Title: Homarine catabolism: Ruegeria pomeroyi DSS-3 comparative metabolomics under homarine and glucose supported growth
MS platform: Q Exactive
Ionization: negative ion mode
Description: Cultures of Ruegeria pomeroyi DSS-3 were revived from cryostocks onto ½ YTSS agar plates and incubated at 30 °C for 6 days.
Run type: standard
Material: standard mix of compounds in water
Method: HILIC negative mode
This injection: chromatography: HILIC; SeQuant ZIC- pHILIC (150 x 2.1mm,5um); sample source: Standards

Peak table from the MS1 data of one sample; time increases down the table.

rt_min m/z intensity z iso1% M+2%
22.39 94.963 3.4e4 - - -
22.40 158.071 3.8e4 - - -
22.40 158.908 3.7e4 - - -
22.42 153.030 4.4e4 - - -
22.42 181.073 3.2e4 - - -
22.43 61.036 1.2e5 - - -
22.45 199.170 4.9e4 - - -
22.46 214.081 9.0e4 - - -
22.48 174.954 3.3e4 - - -
22.50 61.017 2.8e5 - - -
22.50 61.001 1.2e5 - - -
22.50 134.046 4.5e4 - - -
22.50 207.088 4.5e4 - - -
22.50 218.068 3.6e4 - - -
22.50 167.057 3.4e4 - - -
22.51 61.017 2.6e5 - - -
22.51 117.091 3.5e4 - - -
22.51 137.054 3.4e4 - - -
22.53 166.956 4.4e4 - - -
22.53 117.045 4.2e4 - - -
22.53 164.065 3.0e4 - - -
22.56 250.948 4.7e4 - - -
22.56 61.010 3.7e4 - - -
22.56 122.071 3.7e4 - - -
22.58 214.933 5.1e4 - - -
22.58 61.004 4.6e4 - - -
22.62 144.974 3.9e4 - - -
22.64 115.003 4.0e4 - - -
22.64 237.124 3.9e4 - - -
22.65 61.026 5.7e4 - - -
22.65 79.029 3.9e4 - - -
22.65 180.041 3.9e4 - - -
22.65 126.019 3.7e4 - - -
22.67 61.036 8.6e4 - - -
22.67 125.071 4.1e4 - - -
22.67 115.029 3.8e4 - - -
22.67 156.996 3.6e4 - - -
22.70 97.003 5.1e4 - - -
22.70 122.966 4.2e4 - - -
22.72 82.960 3.5e4 - - -
22.73 61.027 4.7e4 - - -
22.75 406.902 4.6e4 - - -
22.78 207.088 5.4e4 - - -
22.80 134.960 4.5e4 - - -
22.80 194.905 4.4e4 - - -
22.80 124.039 3.6e4 - - -
22.81 61.009 5.0e4 - - -
22.83 167.057 5.1e4 - - -
22.84 156.996 3.4e4 - - -
22.88 114.055 3.4e4 - - -
22.91 61.017 2.7e5 - - -
22.91 96.044 4.3e4 - - -
22.91 117.045 4.3e4 - - -
22.91 119.035 3.4e4 - - -
22.91 84.044 3.2e4 - - -
22.92 158.071 3.7e4 - - -
22.94 173.977 3.3e4 - - -
22.95 127.050 1.5e5 - - -
22.95 83.032 4.2e4 - - -
22.97 122.966 3.4e4 - - -
22.99 169.051 4.4e4 - - -
22.99 96.984 3.6e4 - - -
22.99 115.006 3.3e4 - - -
23.00 76.990 1.3e5 - - -
23.02 82.040 3.1e5 - - -
23.02 61.008 8.2e4 - - -
23.02 183.067 6.3e4 - - -
23.02 135.038 5.5e4 - - -
23.02 95.060 5.2e4 - - -
23.02 209.068 4.8e4 - - -
23.02 132.029 4.7e4 - - -
23.02 199.170 4.2e4 - - -
23.02 108.027 4.1e4 - - -
23.02 93.028 3.7e4 - - -
23.03 328.925 6.9e4 - - -
23.03 230.068 4.4e4 - - -
23.03 215.068 4.2e4 - - -
23.03 246.099 3.7e4 - - -
23.05 61.004 6.6e4 - - -
23.05 143.035 4.8e4 - - -
23.05 205.159 3.9e4 - - -
23.06 124.039 4.9e4 - - -
23.06 92.013 4.6e4 - - -
23.08 406.902 5.3e4 - - -
23.10 142.061 4.4e4 - - -
23.11 131.035 4.2e5 - - -
23.11 196.062 5.6e4 - - -
23.13 75.008 4.0e5 - - -
23.13 149.962 4.5e4 - - -
23.13 122.043 3.5e4 - - -
23.14 132.983 2.1e5 - - -
23.14 61.115 1.5e5 - - -
23.14 226.823 6.0e4 - - -
23.14 94.963 5.8e4 - - -
23.14 158.908 4.3e4 - - -
23.14 222.929 4.0e4 - - -
23.16 188.954 9.7e4 - - -
23.16 280.905 6.4e4 - - -
23.18 230.104 4.6e4 - - -
23.18 293.176 4.4e4 - - -
23.18 115.002 4.1e4 - - -
23.19 138.066 2.2e5 - - -
23.19 61.014 8.8e4 - - -
23.19 210.078 7.0e4 - - -
23.19 134.981 6.2e4 - - -
23.19 164.939 5.2e4 - - -
23.19 176.065 3.6e4 - - -
23.21 120.019 1.6e5 - - -
23.21 172.976 1.0e5 - - -
23.27 167.065 4.3e4 - - -
23.27 151.025 4.3e4 - - -
23.27 128.009 4.0e4 - - -
23.27 108.032 3.5e4 - - -
23.29 61.002 2.3e5 - - -
23.29 146.071 1.5e5 - - -
23.29 214.080 1.2e5 - - -
23.29 228.070 7.1e4 - - -
23.29 229.073 5.5e4 - - -
23.29 80.011 4.5e4 - - -
23.29 123.066 3.9e4 - - -
23.30 61.016 3.2e5 - - -
23.30 84.989 7.4e4 - - -
23.30 133.984 6.3e4 - - -
23.30 214.933 5.6e4 - - -
23.30 84.021 5.0e4 - - -
23.32 283.264 5.4e4 - - -
23.32 215.068 5.0e4 - - -
23.32 169.051 4.9e4 - - -
23.32 93.019 4.8e4 - - -
23.33 272.924 6.4e4 - - -
23.33 95.060 6.1e4 - - -
23.33 61.026 5.3e4 - - -
23.33 231.088 4.8e4 - - -
23.35 89.013 2.0e5 - - -
23.35 156.942 1.6e5 - - -
23.35 184.062 1.2e5 - - -
23.35 192.041 7.7e4 - - -
23.35 118.004 7.2e4 - - -
23.35 148.014 6.6e4 - - -
23.35 235.083 5.4e4 - - -
23.35 87.027 4.8e4 - - -
23.35 152.082 4.5e4 - - -
23.35 113.023 4.4e4 - - -
23.35 142.025 4.4e4 - - -
23.37 158.908 7.2e4 - - -
23.37 328.925 5.8e4 - - -
23.37 157.025 4.1e4 - - -
23.38 206.952 9.4e4 - - -
23.38 152.034 5.8e4 - - -
23.38 229.084 5.4e4 - - -
23.40 61.017 2.9e5 - - -
23.40 99.007 9.6e4 - - -
23.41 230.068 6.6e4 - - -
23.41 109.014 4.3e4 - - -
23.43 122.071 6.7e4 - - -
23.43 190.974 5.6e4 - - -
23.43 183.067 5.2e4 - - -
23.44 61.018 1.3e5 - - -
23.44 121.028 1.1e5 - - -
23.44 238.948 6.2e4 - - -
23.46 174.030 5.5e4 - - -
23.48 250.948 8.3e4 - - -
23.49 226.824 8.0e4 - - -
23.49 78.958 7.3e4 - - -
23.49 200.094 6.1e4 - - -
23.49 123.904 5.4e4 - - -
23.49 68.024 5.1e4 - - -
23.49 216.052 5.0e4 - - -
23.51 157.061 7.7e4 - - -
23.51 151.025 7.2e4 - - -
23.51 174.078 6.0e4 - - -
23.51 94.963 4.4e4 - - -
23.52 121.028 1.1e5 - - -
23.52 118.008 6.5e4 - - -
23.52 138.038 6.0e4 - - -
23.54 163.070 6.8e4 - - -
23.54 406.902 6.1e4 - - -
23.56 84.044 6.1e4 - - -
23.56 102.027 5.6e4 - - -
23.56 112.027 4.7e4 - - -
23.60 96.976 1.7e5 - - -
23.60 196.062 7.0e4 - - -
23.60 171.138 6.2e4 - - -
23.62 154.959 8.3e4 - - -
23.62 136.039 4.1e4 - - -
23.65 94.040 1.1e5 - - -
23.65 103.029 7.8e4 - - -
23.65 219.052 7.5e4 - - -
23.65 218.104 5.7e4 - - -
23.65 151.070 5.7e4 - - -
23.68 116.024 3.7e5 - - -
23.68 152.034 7.8e4 - - -
23.68 114.055 7.2e4 - - -
23.70 61.017 3.1e5 - - -
23.70 123.030 1.7e5 - - -
23.70 210.078 8.3e4 - - -
23.70 216.052 7.8e4 - - -
23.70 241.084 6.7e4 - - -
23.70 274.095 5.9e4 - - -
23.70 215.068 5.2e4 - - -
23.70 105.032 4.8e4 - - -
23.72 172.062 1.9e5 - - -
23.72 162.078 1.2e5 - - -
23.72 146.046 7.3e4 - - -
23.72 112.027 7.2e4 - - -
23.72 160.070 6.3e4 - - -
23.73 214.081 1.4e5 - - -
23.73 68.024 1.0e5 - - -
23.73 151.038 6.8e4 - - -
23.73 61.026 6.7e4 - - -
23.73 159.040 6.4e4 - - -
23.75 95.060 1.0e5 - - -
23.75 149.082 8.0e4 - - -
23.75 80.013 7.6e4 - - -
23.75 108.032 6.2e4 - - -
23.76 67.029 4.1e5 - - -
23.76 141.000 1.1e5 - - -
23.76 211.062 1.0e5 - - -
23.76 220.072 5.5e4 - - -
23.78 101.060 2.0e5 - - -
23.78 198.078 1.3e5 - - -
23.78 174.078 1.1e5 - - -
23.78 145.040 9.5e4 - - -
23.78 174.041 9.4e4 - - -
23.78 229.084 9.4e4 - - -
23.78 262.095 9.2e4 - - -
23.78 90.018 8.2e4 - - -
23.78 157.025 6.5e4 - - -
23.78 250.948 6.2e4 - - -
23.79 78.958 7.9e4 - - -
23.79 155.009 5.0e4 - - -
23.81 121.028 1.4e5 - - -
23.81 157.011 1.1e5 - - -
23.81 176.082 1.1e5 - - -
23.81 164.065 1.1e5 - - -
23.81 194.068 8.9e4 - - -
23.81 118.013 8.2e4 - - -
23.81 161.035 7.8e4 - - -
23.81 260.079 6.5e4 - - -
23.82 61.001 3.6e5 - - -
23.82 163.025 1.1e5 - - -
23.82 229.073 1.0e5 - - -
23.82 226.073 9.7e4 - - -
23.82 226.824 9.5e4 - - -
23.82 230.104 8.4e4 - - -
23.84 61.009 1.3e5 - - -
23.84 158.046 1.2e5 - - -
23.84 119.048 9.3e4 - - -
23.84 169.051 8.0e4 - - -
23.85 172.051 1.7e5 - - -
23.85 246.100 1.3e5 - - -
23.85 192.052 1.0e5 - - -
23.85 64.005 8.8e4 - - -
23.85 162.049 8.0e4 - - -
23.85 225.063 7.7e4 - - -
23.85 123.903 6.7e4 - - -
23.85 150.049 6.1e4 - - -
23.87 100.984 1.9e5 - - -
23.87 172.970 1.2e5 - - -
23.87 239.078 9.4e4 - - -
23.87 75.019 9.3e4 - - -
23.87 188.954 6.4e4 - - -
23.87 153.077 5.4e4 - - -
23.89 61.016 1.7e5 - - -
23.89 121.028 1.4e5 - - -
23.89 161.082 1.2e5 - - -
23.89 181.061 1.2e5 - - -
23.89 166.053 8.2e4 - - -
23.90 122.043 1.3e5 - - -
23.90 164.057 1.3e5 - - -
23.90 66.017 1.1e5 - - -
23.90 251.079 8.3e4 - - -
23.90 125.046 7.8e4 - - -
23.92 96.032 1.9e5 - - -
23.92 147.055 1.6e5 - - -
23.92 231.088 8.8e4 - - -
23.92 180.957 7.9e4 - - -
23.92 137.071 6.5e4 - - -
23.93 191.093 1.3e5 - - -
23.93 178.073 1.0e5 - - -
23.93 204.041 8.2e4 - - -
23.93 179.065 7.0e4 - - -
23.95 122.024 2.4e5 - - -
23.95 142.040 1.7e5 - - -
23.95 146.054 1.1e5 - - -
23.95 193.036 8.9e4 - - -
23.95 199.073 7.5e4 - - -
23.95 70.029 7.2e4 - - -
23.97 177.041 3.1e5 - - -
23.97 139.061 1.2e5 - - -
23.97 82.960 1.1e5 - - -
23.97 114.055 1.0e5 - - -
23.97 122.071 9.4e4 - - -
23.97 173.056 9.3e4 - - -
23.97 108.032 6.5e4 - - -
23.97 134.960 6.4e4 - - -
23.98 162.030 4.0e5 - - -
23.98 89.013 3.7e5 - - -
23.98 159.030 2.6e5 - - -
23.98 124.014 2.4e5 - - -
23.98 228.089 1.5e5 - - -
23.98 103.039 1.5e5 - - -
23.98 185.046 1.3e5 - - -
23.98 64.018 1.2e5 - - -
23.98 228.070 1.1e5 - - -
23.98 156.056 1.0e5 - - -
23.98 151.033 9.5e4 - - -
23.98 142.050 8.9e4 - - -
23.98 153.049 8.0e4 - - -
23.98 155.035 7.2e4 - - -
23.98 129.066 6.8e4 - - -
23.98 118.008 6.4e4 - - -
23.98 75.027 6.2e4 - - -
24.00 93.033 4.1e5 - - -
24.00 119.060 1.1e5 - - -
24.00 185.082 9.0e4 - - -
24.00 89.980 7.1e4 - - -
24.01 117.029 1.4e5 - - -
24.01 227.057 8.2e4 - - -
24.01 211.062 6.8e4 - - -
24.03 109.003 2.7e5 - - -
24.03 80.013 1.4e5 - - -
24.03 126.055 7.0e4 - - -
24.03 197.056 6.8e4 - - -
24.04 61.017 1.5e5 - - -
24.04 143.035 1.4e5 - - -
24.04 121.028 1.3e5 - - -
24.04 157.011 1.0e5 - - -
24.06 92.013 1.8e5 - - -
24.06 234.063 8.0e4 - - -
24.06 208.083 6.9e4 - - -
24.07 183.067 5.9e4 - - -
24.09 214.081 1.3e5 - - -
24.09 203.093 1.2e5 - - -
24.09 63.961 1.1e5 - - -
24.09 67.001 1.0e5 - - -
24.09 108.008 8.6e4 - - -
24.09 162.041 8.1e4 - - -
24.09 216.052 7.4e4 - - -
24.09 226.048 7.3e4 - - -
24.09 131.009 5.8e4 - - -
24.11 180.041 3.7e5 - - -
24.11 69.016 3.2e5 - - -
24.11 123.030 2.4e5 - - -
24.11 130.013 2.1e5 - - -
24.11 192.041 1.9e5 - - -
24.11 121.028 1.8e5 - - -
24.11 94.040 1.7e5 - - -
24.11 206.068 1.6e5 - - -
24.11 142.040 1.5e5 - - -
24.11 234.099 1.1e5 - - -
24.11 225.063 9.8e4 - - -
24.11 200.067 9.6e4 - - -
24.11 196.036 9.5e4 - - -
24.11 194.068 8.7e4 - - -
24.11 211.083 7.6e4 - - -
24.12 220.072 8.1e4 - - -
24.12 154.959 4.9e4 - - -
24.14 253.058 6.4e4 - - -
24.15 90.018 1.9e5 - - -
24.15 84.021 1.0e5 - - -
24.15 114.038 9.1e4 - - -
24.15 227.057 7.6e4 - - -
24.15 192.088 5.3e4 - - -
24.17 128.045 1.9e5 - - -
24.17 101.982 1.0e5 - - -
24.17 224.067 6.7e4 - - -
24.20 274.094 8.1e4 - - -
24.20 174.078 6.5e4 - - -
24.22 262.095 8.7e4 - - -
24.23 101.060 2.3e5 - - -
24.23 106.016 1.3e5 - - -
24.23 145.040 9.3e4 - - -
24.23 70.029 8.3e4 - - -
24.23 137.071 7.2e4 - - -
24.23 122.071 6.5e4 - - -
24.25 176.065 1.1e5 - - -
24.26 127.014 4.1e5 - - -
24.26 126.066 1.2e5 - - -
24.26 142.050 1.1e5 - - -
24.26 219.052 9.8e4 - - -
24.26 61.003 9.2e4 - - -
24.26 185.056 7.4e4 - - -
24.28 61.017 3.3e5 - - -
24.28 68.995 1.6e5 - - -
24.28 61.998 1.2e5 - - -
24.28 64.018 9.9e4 - - -
24.28 105.018 7.1e4 - - -
24.28 175.025 7.0e4 - - -
24.28 264.074 6.5e4 - - -
24.29 195.088 9.3e4 - - -
24.31 152.034 7.7e4 - - -
24.31 180.957 6.7e4 - - -
24.31 171.138 5.9e4 - - -
24.32 79.029 2.8e5 - - -
24.32 99.008 2.1e5 - - -
24.32 68.997 8.2e4 - - -
24.35 61.017 1.7e5 - - -
24.35 151.070 9.3e4 - - -
24.35 205.036 5.9e4 - - -
